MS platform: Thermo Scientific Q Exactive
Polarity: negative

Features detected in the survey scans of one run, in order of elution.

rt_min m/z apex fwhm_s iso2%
4.30 193.979 7.4e5 55 -
4.30 129.092 2.7e5 9 -
4.30 301.982 1.9e5 10 -
4.30 248.979 1.8e5 14 -
4.30 125.946 1.5e5 22 -
4.30 462.989 1.3e5 10 -
4.30 355.984 1.1e5 9 -
4.30 255.052 1.8e5 5 -
4.31 87.972 4.7e5 16 -
4.31 89.969 3.0e5 20 -
4.31 303.979 1.6e5 11 -
4.31 215.014 1.1e5 9 -
4.31 115.076 4.8e5 10 -
4.31 123.949 1.5e5 32 -
4.32 90.019 2.2e5 26 -
4.34 406.421 3.9e5 2 -
4.34 241.012 1.3e5 14 -
4.35 512.267 4.1e5 20 -
4.35 147.066 1.9e5 19 -
4.35 683.706 1.1e5 2 -
4.35 71.013 6.4e5 4 -
4.36 183.066 3.3e5 13 -
4.36 345.087 1.7e5 13 -
4.36 88.012 1.3e5 19 -
4.36 405.898 7.2e5 7 -
4.36 192.066 1.9e5 12 -
4.36 682.707 1.3e5 14 -
4.37 478.120 4.9e5 29 -
4.37 886.295 4.6e5 15 -
4.37 976.270 3.8e5 23 -
4.37 888.293 3.3e5 14 -
4.37 406.914 2.5e5 5 -
4.37 251.037 1.6e5 5 -
4.37 513.270 1.4e5 13 -
4.37 905.280 1.2e5 3 -
4.37 979.271 1.1e5 6 -
4.37 92.928 5.5e5 2 -
4.37 367.164 3.3e5 15 -
4.37 243.046 1.5e5 9 -
4.37 407.441 1.3e5 5 -
4.37 885.795 1.2e5 6 -
4.37 333.110 1.2e5 7 -
4.38 404.134 2.3e5 12 -
4.39 241.030 2.1e5 12 -
4.39 252.941 1.7e5 9 -
4.39 885.293 6.6e5 14 -
4.39 365.245 2.0e5 6 -
4.39 889.291 1.3e5 15 -
4.39 367.243 1.1e5 4 -
4.40 402.137 7.7e5 13 -
4.40 144.045 5.2e5 5 -
4.40 313.099 3.5e5 7 35
4.40 198.954 3.4e5 9 -
4.40 106.041 1.7e5 2 -
4.40 904.783 1.3e5 3 -
4.40 887.291 5.4e5 15 -
4.40 119.017 4.3e5 9 -
4.40 96.969 3.7e5 8 -
4.40 974.273 2.9e5 22 -
4.40 330.918 1.6e5 12 45
4.40 147.032 1.4e5 10 -
4.40 166.017 1.1e5 18 -
4.41 312.908 2.4e5 9 -
4.41 83.025 2.1e5 61 -
4.41 406.899 1.9e5 6 -
4.41 98.967 1.8e5 29 -
4.41 479.124 1.6e5 28 -
4.42 406.419 6.8e5 3 -
4.42 80.916 4.3e5 4 -
4.42 103.040 1.6e5 30 -
4.42 73.029 4.0e5 7 -
4.42 218.103 2.9e5 24 -
4.42 853.320 1.1e5 14 -
4.43 276.977 2.5e5 11 -
4.43 94.980 2.4e5 12 -
4.44 146.024 6.3e5 29 -
4.44 978.268 2.3e5 22 -
4.44 118.030 1.7e5 23 -
4.45 923.267 1.3e5 17 -
4.45 886.794 1.3e5 12 -
4.45 121.040 2.6e5 17 -
4.46 92.928 6.2e5 3 -
4.46 126.905 4.2e5 6 -
4.46 977.273 2.2e5 22 -
4.46 115.040 1.7e5 120 -
4.46 219.175 1.5e5 141 -
4.46 134.047 3.5e5 9 -
4.46 406.899 1.7e5 2 -
4.47 73.029 3.9e5 2 -
4.47 143.107 2.1e5 7 -
4.48 89.024 4.3e5 4 -
4.49 80.916 3.1e5 6 -
4.49 119.976 1.4e5 136 -
4.50 78.918 2.1e5 2 -
4.51 134.047 3.2e5 4 -
4.52 480.116 3.5e5 28 -
4.53 179.038 2.9e5 73 -
4.53 71.013 5.3e5 23 -
4.54 138.019 2.4e5 2 -
4.54 89.024 4.1e5 52 -
4.55 406.436 4.2e5 2 -
4.55 532.126 1.6e5 27 -
4.57 401.153 4.2e5 21 28
4.57 87.972 4.1e5 7 -
4.58 85.999 7.3e5 48 -
4.59 126.905 3.2e5 157 -
4.59 138.019 2.6e5 105 -
4.62 584.126 1.9e5 29 -
4.63 405.904 4.7e5 8 -
4.64 406.422 3.6e5 3 -
4.65 531.123 4.9e5 38 -
4.65 586.123 2.8e5 24 -
4.66 533.119 5.0e5 39 32
4.67 405.897 2.6e5 2 -
4.67 143.107 2.0e5 81 -
4.68 255.985 1.1e5 27 -
4.69 588.120 1.3e5 22 -
4.73 405.895 1.1e5 3 -
4.75 405.908 2.6e5 6 -
4.76 334.056 1.1e5 43 -
4.78 106.041 1.2e5 2 -
4.79 332.059 3.3e5 52 -
5.00 208.934 1.1e5 85 -
5.18 222.010 1.7e5 146 -
5.24 224.007 2.1e5 149 -
5.26 226.004 1.1e5 145 -
5.28 116.004 2.9e5 148 -
5.43 118.001 1.8e5 148 -
5.47 148.040 2.5e5 97 -
5.50 169.007 1.7e5 151 -
6.40 151.059 1.6e5 84 -
6.48 122.061 2.2e5 84 -
6.65 838.670 1.8e5 33 -
6.72 206.040 5.2e5 91 -
6.75 205.046 1.4e5 78 -
6.76 138.056 3.3e5 87 -
6.77 166.051 5.7e5 92 -
6.90 106.041 1.2e5 4 -
6.98 481.322 1.4e5 23 -
7.01 221.154 1.8e5 14 -
7.02 801.337 1.1e5 6 -
7.03 236.105 2.8e5 12 -
7.04 294.179 5.7e5 12 -
7.17 289.617 1.2e5 2 -
7.18 288.619 7.5e5 4 -
7.18 328.161 3.9e5 4 -
7.18 295.609 7.6e5 4 -
7.18 348.177 2.6e5 4 -
7.18 83.025 2.4e5 8 -
7.18 343.149 1.6e5 3 -
7.19 208.985 2.9e5 14 -
7.19 341.169 2.9e5 4 -
7.19 122.976 2.9e5 8 -
7.19 286.604 2.5e5 4 -
7.19 626.346 2.3e5 3 -
7.19 241.030 1.8e5 8 -
7.19 327.154 1.4e5 4 -
7.19 243.046 1.1e5 7 -
7.19 602.344 9.4e5 3 6
7.19 554.345 9.3e5 3 -
7.19 296.617 4.8e5 5 -
7.19 582.377 3.8e5 3 -
7.19 528.308 3.4e5 4 -
7.19 604.317 3.4e5 4 -
7.19 336.159 3.3e5 3 -
7.19 406.167 3.3e5 5 -
7.19 117.019 3.0e5 5 -
7.19 488.247 3.0e5 3 -
7.19 478.294 2.6e5 4 -
7.19 526.294 2.4e5 4 74
7.19 189.004 2.2e5 3 -
7.19 457.236 2.1e5 4 -
7.19 328.663 2.0e5 3 -
7.19 161.009 1.9e5 3 -
7.19 314.081 1.9e5 3 -
7.19 517.281 1.6e5 4 -
7.19 171.056 1.4e5 3 -
7.19 335.152 1.4e5 4 -
7.19 201.055 1.4e5 70 -
7.19 448.216 1.2e5 3 -
7.19 226.012 1.1e5 6 -
7.20 221.034 7.2e5 53 -
7.20 476.278 6.4e5 4 -
7.20 599.319 6.2e5 4 -
7.20 544.267 4.5e5 5 -
7.20 576.286 2.6e5 4 -
7.20 467.155 2.0e5 3 -
7.20 498.262 1.8e5 4 -
7.20 490.263 1.7e5 3 -
7.20 460.216 1.6e5 3 -
7.20 508.339 1.5e5 5 -
7.20 580.359 1.5e5 3 -
7.20 462.232 1.4e5 3 -
7.20 464.247 1.2e5 3 -
7.20 568.267 5.5e5 4 -
7.20 410.200 3.4e5 4 -
7.20 142.998 2.8e5 8 -
7.20 544.316 2.4e5 4 37
7.20 504.309 1.9e5 4 -
7.20 329.170 1.8e5 4 -
7.20 228.993 1.6e5 8 -
7.20 409.235 1.3e5 5 -
7.20 620.335 1.1e5 4 -
7.21 226.996 3.2e5 17 -
7.21 524.298 2.8e5 5 -
7.21 433.235 2.5e5 4 -
7.21 643.288 2.4e5 4 -
7.21 206.082 1.5e5 7 -
7.21 436.245 1.5e5 4 -
7.21 605.322 1.4e5 3 -
7.21 481.235 1.3e5 4 -
7.21 446.200 1.2e5 3 -
7.21 529.311 1.2e5 4 -
7.21 496.268 1.1e5 4 -
7.21 365.246 1.1e5 3 -
7.21 144.045 1.1e5 6 -
7.22 192.066 5.5e5 9 -
7.22 260.104 1.8e5 5 -
7.22 134.894 1.5e5 6 -
7.22 622.299 1.1e5 4 -
7.23 208.934 1.5e5 14 -
7.23 224.165 1.3e5 10 -
7.23 610.216 1.1e5 5 -
7.24 96.970 1.1e5 14 -
7.24 595.288 2.0e5 5 -
7.26 218.034 1.8e5 56 -
7.26 621.998 1.7e5 43 -
7.26 598.492 1.7e5 28 -
7.28 875.336 1.1e5 40 -
7.29 164.836 1.4e5 3 -
7.31 285.126 1.4e5 7 -
7.33 231.077 2.2e5 8 -
7.34 659.996 1.6e5 16 -
7.35 160.842 5.1e5 5 -
7.35 162.839 4.5e5 5 -
7.36 100.004 1.5e5 18 -
7.38 606.326 1.8e5 3 -
7.38 140.922 1.2e5 13 -
7.38 142.917 1.1e5 13 -
7.39 530.278 1.7e5 8 -
7.39 661.275 1.4e5 6 -
7.41 329.981 1.1e5 43 -
7.43 874.670 1.4e5 19 -
7.44 178.051 1.7e5 9 -
7.44 622.997 1.6e5 34 -
7.47 804.000 1.3e5 8 -
7.49 543.492 1.9e5 43 -
7.49 785.667 1.7e5 12 -
7.51 172.098 2.7e5 9 -
7.51 661.327 1.1e5 11 -
7.51 406.990 2.1e5 40 -
7.51 534.324 1.1e5 8 -
7.52 243.062 4.5e5 25 -
7.52 481.322 3.1e5 39 -
7.52 498.262 2.8e5 5 -
7.52 729.336 1.7e5 4 -
7.52 596.495 1.6e5 44 -
7.53 675.668 1.3e5 10 -
7.53 304.071 1.1e5 3 -
7.54 697.994 2.2e5 11 -
7.54 291.075 1.1e5 24 -
7.54 234.048 1.1e5 21 -
7.55 445.987 4.2e5 42 -
7.55 462.323 2.4e5 26 -
7.55 158.082 2.2e5 46 -
7.55 730.001 2.0e5 11 -
7.56 464.301 4.0e5 7 -
7.56 280.042 2.7e5 25 -
7.56 874.005 1.5e5 15 -
7.56 873.339 1.5e5 22 -
7.57 696.663 4.7e5 41 -
7.57 551.327 3.3e5 42 -
7.57 500.278 3.1e5 6 -
7.57 487.493 2.8e5 43 -
7.57 550.661 2.2e5 22 -
7.57 514.660 1.9e5 35 -
7.57 642.994 1.7e5 27 -
7.57 660.662 1.5e5 17 -
7.57 465.304 1.4e5 5 -
7.57 486.495 1.3e5 28 -
7.57 391.652 1.2e5 28 -
7.58 444.655 3.8e5 41 -
7.58 840.002 3.2e5 28 -
7.58 501.652 2.2e5 26 -
7.58 764.671 1.4e5 21 -
7.58 589.990 1.2e5 9 -
7.58 137.986 1.3e5 21 -
7.59 588.659 1.6e5 11 -
7.59 554.656 1.6e5 28 -
7.59 835.009 1.2e5 21 -
7.59 678.995 1.1e5 31 -
7.60 803.335 1.4e5 34 -
7.60 439.483 2.1e5 34 -
7.60 570.992 1.5e5 23 -
7.61 437.486 5.5e5 45 -
7.61 500.987 4.2e5 36 -
7.61 438.484 3.6e5 44 -
7.62 352.988 3.5e5 45 -
7.62 513.995 2.7e5 47 -
7.62 838.503 1.6e5 9 -
7.62 781.673 1.3e5 29 -
7.62 695.664 1.3e5 19 -
7.62 159.085 1.1e5 45 -
7.63 695.332 5.8e5 43 -
7.63 491.487 4.7e5 45 -
7.63 515.326 3.3e5 30 -
7.63 430.316 1.2e5 11 -
7.63 281.036 8.6e5 26 -
7.63 143.027 1.3e5 17 -
7.64 70.965 1.3e5 17 -
7.64 141.029 1.3e5 18 -
7.64 434.490 3.6e5 44 -
7.64 429.650 2.0e5 17 -
7.64 544.490 1.9e5 43 -
7.64 356.482 1.2e5 33 -
7.65 535.655 1.1e5 14 -
7.66 676.333 1.8e5 6 -
7.66 802.003 1.7e5 28 -
7.66 730.999 1.1e5 21 -
7.66 694.666 6.4e5 40 -
7.66 838.005 5.4e5 41 -
7.66 838.670 2.8e5 34 -
7.66 692.669 2.7e5 41 -
7.66 492.486 2.7e5 45 -
7.66 766.668 2.1e5 5 -
7.66 71.013 2.1e5 15 -
7.66 640.997 2.1e5 19 -
7.66 730.666 1.8e5 28 -
7.66 587.327 1.6e5 4 -
7.66 549.995 1.5e5 25 -
7.66 589.325 1.4e5 3 -
7.66 604.330 1.4e5 6 -
7.66 872.008 1.2e5 16 -
7.66 623.329 1.1e5 15 -
7.67 381.487 6.3e5 45 -
7.67 552.658 3.9e5 41 -
7.67 465.984 3.1e5 44 -
7.67 443.324 1.8e5 38 -
7.67 499.323 1.2e5 16 -
7.67 732.664 1.4e5 3 -
7.68 307.973 1.9e5 45 -
7.68 625.992 1.2e5 34 -
7.68 383.484 8.5e5 44 -
7.68 693.335 4.5e5 38 -
7.68 408.654 2.0e5 34 -
7.68 692.003 1.9e5 31 -
7.68 461.657 1.7e5 6 -
7.69 252.973 4.8e5 45 -
7.69 445.321 4.5e5 42 -
7.69 443.989 3.2e5 29 -
7.69 516.990 3.2e5 45 -
7.69 659.330 2.1e5 23 -
7.69 677.664 1.8e5 7 -
7.69 800.006 1.6e5 9 -
7.69 840.667 1.4e5 19 -
7.69 569.993 1.4e5 45 -
7.69 678.329 1.3e5 19 -
7.69 892.005 1.1e5 9 -
7.70 332.478 4.8e5 44 -
7.70 496.327 2.0e5 35 -
7.70 333.477 2.0e5 42 -
7.70 605.661 1.6e5 26 -
7.70 390.986 1.1e5 12 -
7.70 534.989 1.1e5 5 -
7.70 641.663 2.2e5 37 -
7.70 464.320 2.2e5 7 -
7.71 551.992 4.0e5 33 -
7.71 385.481 3.5e5 44 -
7.71 425.656 2.4e5 29 -
7.71 142.918 1.3e5 7 -
7.71 70.926 1.3e5 7 -
7.71 624.994 1.1e5 34 -
7.71 643.659 1.1e5 35 -
7.71 131.035 1.3e5 38 -
7.72 835.341 1.6e5 30 -
7.72 70.965 1.2e5 2 -
7.72 141.030 1.2e5 3 -
7.73 410.651 2.2e5 28 -
7.73 676.998 2.0e5 32 -
7.73 413.980 1.8e5 44 -
7.73 433.491 1.6e5 40 -
7.73 657.334 1.2e5 8 -
7.73 358.980 7.0e5 47 -
7.73 427.653 4.6e5 41 -
7.73 837.006 2.9e5 33 -
7.74 426.322 3.2e5 42 -
7.74 146.028 2.4e5 11 -
7.74 586.662 1.4e5 5 -
7.74 696.330 1.1e5 22 -
7.74 728.670 1.1e5 18 -
7.75 464.986 9.2e5 46 -
7.75 353.987 7.3e5 44 -
7.75 408.987 7.1e5 45 -
7.75 694.000 6.2e5 41 -
7.75 463.654 2.5e5 29 -
7.75 783.670 2.3e5 38 -
7.75 784.336 2.2e5 13 -
7.75 405.992 1.9e5 46 -
7.75 518.987 1.8e5 42 -
7.75 801.337 1.5e5 25 -
